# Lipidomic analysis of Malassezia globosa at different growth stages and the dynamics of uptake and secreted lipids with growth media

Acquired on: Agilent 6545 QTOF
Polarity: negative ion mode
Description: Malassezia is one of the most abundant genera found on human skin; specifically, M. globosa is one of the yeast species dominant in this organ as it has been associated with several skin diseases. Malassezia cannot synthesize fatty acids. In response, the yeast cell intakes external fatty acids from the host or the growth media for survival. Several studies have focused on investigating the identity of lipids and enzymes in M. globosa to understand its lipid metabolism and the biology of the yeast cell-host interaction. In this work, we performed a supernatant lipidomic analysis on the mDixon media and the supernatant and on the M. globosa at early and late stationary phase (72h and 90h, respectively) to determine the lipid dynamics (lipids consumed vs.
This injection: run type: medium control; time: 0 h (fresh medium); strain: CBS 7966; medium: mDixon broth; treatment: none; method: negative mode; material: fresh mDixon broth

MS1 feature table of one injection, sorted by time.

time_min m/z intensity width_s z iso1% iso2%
9.22 113.003 2.0e3 5 - - -
9.23 247.023 1.5e3 8 - - -
9.25 783.172 1.5e3 13 - - -
9.25 156.014 1.3e3 7 - - -
9.25 737.183 1.0e3 17 - - -
9.26 784.171 1.2e3 14 1 67 -
9.27 559.330 1.0e3 7 - - -
9.28 262.038 1.0e3 3 - - -
9.30 220.028 9.6e2 8 - - -
9.32 104.997 1.4e3 7 - - -
9.34 103.002 1.8e3 3 - - -
9.35 143.901 1.4e3 3 - - -
9.35 669.512 1.8e3 5 1 58 31
9.35 235.023 1.2e3 5 - - -
9.36 219.028 1.7e3 5 - - -
9.37 136.863 1.2e3 9 - - -
9.37 263.036 1.1e3 3 - - -
9.38 123.902 1.5e3 8 - - -
9.38 112.007 1.3e3 4 - - -
9.40 132.923 1.3e3 5 - - -
9.43 132.868 2.5e3 13 - - -
9.44 221.025 1.0e3 4 - - -
9.45 172.831 1.4e3 7 - - -
9.46 217.035 1.3e3 3 - - -
9.46 451.293 1.1e3 7 - - -
9.46 489.316 1.1e3 15 - - -
9.47 107.025 1.3e3 3 - - -
9.51 174.828 1.0e3 2 - - -
9.51 105.017 1.7e3 3 - - -
9.56 125.900 1.7e3 9 - - -
9.59 687.542 1.4e3 3 - - -
9.60 686.538 1.8e3 4 - - -
9.61 231.013 1.1e3 12 - - -
9.61 245.029 1.2e3 1 - - -
9.62 218.014 1.0e3 4 - - -
9.64 177.017 9.7e2 8 - - -
9.64 207.010 1.3e3 4 - - -
9.65 143.901 1.6e3 2 - - -
9.66 165.041 1.2e3 4 - - -
9.68 489.310 1.3e3 4 - - -
9.70 156.014 1.2e3 5 - - -
9.71 593.481 2.6e3 7 1 46 -
9.71 160.012 1.0e3 2 - - -
9.72 160.008 1.1e3 7 - - -
9.73 451.294 1.3e3 33 - - -
9.73 713.558 9.9e2 4 1 57 -
9.75 712.554 2.1e3 4 - - -
9.81 177.016 1.1e3 6 - - -
9.82 221.025 1.0e3 7 - - -
9.83 206.014 1.1e3 5 - - -
9.83 489.322 9.5e2 4 - - -
9.84 557.459 1.5e3 4 - - -
9.84 159.023 9.6e2 6 - - -
9.85 174.024 1.5e3 13 - - -
9.85 132.923 1.1e3 2 - - -
9.85 128.999 1.1e3 4 - - -
9.90 688.545 1.5e3 3 - - -
9.90 489.316 1.0e3 17 - - -
9.95 234.026 1.4e3 5 - - -
9.95 103.002 1.8e3 3 - - -
10.00 175.873 1.2e3 5 - - -
10.00 159.020 1.1e3 2 - - -
10.01 231.013 1.0e3 3 - - -
10.02 218.031 1.4e3 5 - - -
10.02 168.836 1.2e3 5 - - -
10.03 219.029 1.9e3 4 - - -
10.03 172.830 1.6e3 2 - - -
10.03 201.055 1.0e3 7 - - -
10.04 146.012 1.7e3 2 - - -
10.04 262.039 1.2e3 5 - - -
10.05 112.007 1.4e3 2 - - -
10.09 247.025 1.5e3 3 - - -
10.09 255.234 1.0e3 6 - - -
10.11 516.327 1.2e3 3 - - -
10.11 173.028 9.9e2 7 - - -
10.16 129.021 1.7e3 7 - - -
10.18 383.354 1.6e3 5 - - -
10.18 129.003 1.0e3 2 - - -
10.24 201.022 2.2e3 7 - - -
10.26 311.297 1.3e3 3 - - -
10.28 220.027 1.4e3 21 - - -
10.29 230.014 1.1e3 4 - - -
10.32 235.023 1.1e3 8 - - -
10.32 221.025 9.9e2 4 - - -
10.33 672.531 2.8e3 4 - - -
10.34 459.316 1.1e3 2 - - -
10.35 185.010 1.1e3 2 - - -
10.36 516.324 1.5e3 21 - - -
10.40 148.008 1.5e3 10 - - -
10.41 170.833 2.1e3 2 - - -
10.41 746.612 9.6e2 5 - - -
10.43 701.586 1.4e3 6 - - -
10.43 116.025 1.2e3 9 - - -
10.43 119.025 9.9e2 7 - - -
10.45 231.012 1.2e3 5 - - -
10.52 247.023 1.0e3 3 - - -
10.52 160.009 1.0e3 7 - - -
10.53 139.007 1.1e3 2 - - -
10.53 217.035 1.0e3 2 - - -
10.53 857.191 2.6e3 8 1 86 -
10.53 812.203 1.3e3 9 - - -
10.54 557.460 1.5e3 12 - - -
10.55 813.202 1.1e3 8 - - -
10.55 811.202 1.3e3 10 - - -
10.56 859.189 1.4e3 8 1 49 -
10.57 284.268 1.0e3 5 - - -
10.57 856.195 1.1e3 8 - - -
10.58 186.007 2.1e3 3 - - -
10.59 161.005 1.2e3 5 - - -
10.61 113.003 1.6e3 12 - - -
10.61 489.315 1.4e3 39 - - -
10.61 148.009 9.8e2 3 - - -
10.63 551.470 1.2e3 5 - - -
10.67 175.021 1.9e3 13 - - -
10.67 219.029 1.4e3 7 - - -
10.67 206.015 1.2e3 2 - - -
10.70 176.020 1.0e3 3 - - -
10.70 219.011 1.1e3 3 - - -
10.72 168.836 1.5e3 4 - - -
10.73 247.025 1.5e3 5 - - -
10.77 155.018 1.1e3 3 - - -
10.80 105.017 2.2e3 4 - - -
10.80 218.929 1.4e3 5 - - -
10.81 132.013 1.7e3 5 - - -
10.82 177.017 1.2e3 7 - - -
10.86 239.060 1.7e3 7 - - -
10.86 335.012 9.6e2 3 - - -
10.87 551.470 1.6e3 8 - - -
10.88 945.206 9.9e2 7 1 85 -
10.89 186.956 1.0e3 5 - - -
10.89 955.972 2.0e3 5 - - -
10.89 223.028 9.6e2 8 - - -
10.91 246.026 1.5e3 5 - - -
10.92 190.019 1.4e3 2 - - -
10.94 805.985 1.1e3 1 - - -
10.96 231.013 1.2e3 12 - - -
10.97 489.315 1.7e3 15 - - -
10.97 174.024 1.4e3 3 - - -
10.99 160.009 1.1e3 4 - - -
11.00 578.488 1.3e3 5 - - -
11.01 109.041 1.0e3 5 - - -
11.02 134.895 1.1e3 3 - - -
11.04 168.836 1.7e3 3 - - -
11.04 105.017 1.4e3 4 - - -
11.05 235.023 1.0e3 10 - - -
11.07 156.014 1.6e3 3 - - -
11.07 173.010 1.4e3 6 - - -
11.09 221.024 1.2e3 8 - - -
11.09 128.002 1.2e3 4 - - -
11.10 207.011 1.5e3 2 - - -
11.10 247.061 1.0e3 3 - - -
11.13 218.032 1.7e3 5 - - -
11.13 128.999 1.6e3 16 - - -
11.13 189.022 9.9e2 10 - - -
11.14 281.249 1.3e3 7 - - -
11.17 247.024 1.6e3 21 - - -
11.18 232.013 1.9e3 29 - - -
11.18 109.041 1.0e3 6 - - -
11.18 132.923 1.4e3 8 - - -
11.20 177.016 1.0e3 4 - - -
11.21 417.324 2.0e3 4 - - -
11.21 177.002 1.1e3 12 - - -
11.21 119.025 1.1e3 6 - - -
11.21 578.489 1.4e3 7 - - -
11.22 415.323 1.0e3 14 - - -
11.22 231.013 1.2e3 7 - - -
11.26 219.011 9.8e2 3 - - -
11.30 159.022 1.1e3 9 - - -
11.31 220.028 9.8e2 17 - - -
11.31 532.319 1.1e3 6 - - -
11.32 172.830 1.4e3 6 - - -
11.33 231.013 1.2e3 9 - - -
11.33 116.026 1.2e3 4 - - -
11.33 461.311 1.1e3 13 - - -
11.34 129.001 9.8e2 5 - - -
11.35 125.899 1.2e3 2 - - -
11.36 105.017 1.4e3 2 - - -
11.37 218.014 9.8e2 4 - - -
11.37 104.001 1.1e3 9 - - -
11.38 219.049 1.3e3 2 - - -
11.38 233.029 1.3e3 2 - - -
11.39 149.004 1.2e3 3 - - -
11.39 957.969 9.9e2 3 - - -
11.40 206.014 1.2e3 4 - - -
11.41 560.332 1.1e3 4 - - -
11.42 160.010 1.2e3 4 - - -
11.45 219.028 1.5e3 10 - - -
11.48 129.021 2.2e3 5 - - -
11.48 262.038 1.0e3 13 - - -
11.51 103.002 2.2e3 2 - - -
11.51 230.014 9.8e2 8 - - -
11.52 247.025 1.3e3 18 - - -
11.54 161.024 9.8e2 3 - - -
11.55 262.039 1.1e3 5 - - -
11.56 221.025 1.0e3 19 - - -
11.57 231.014 1.2e3 5 - - -
11.59 104.997 1.6e3 3 - - -
11.60 673.544 2.5e3 4 1 45 15
11.60 220.028 1.6e3 2 - - -
11.60 245.030 1.0e3 3 - - -
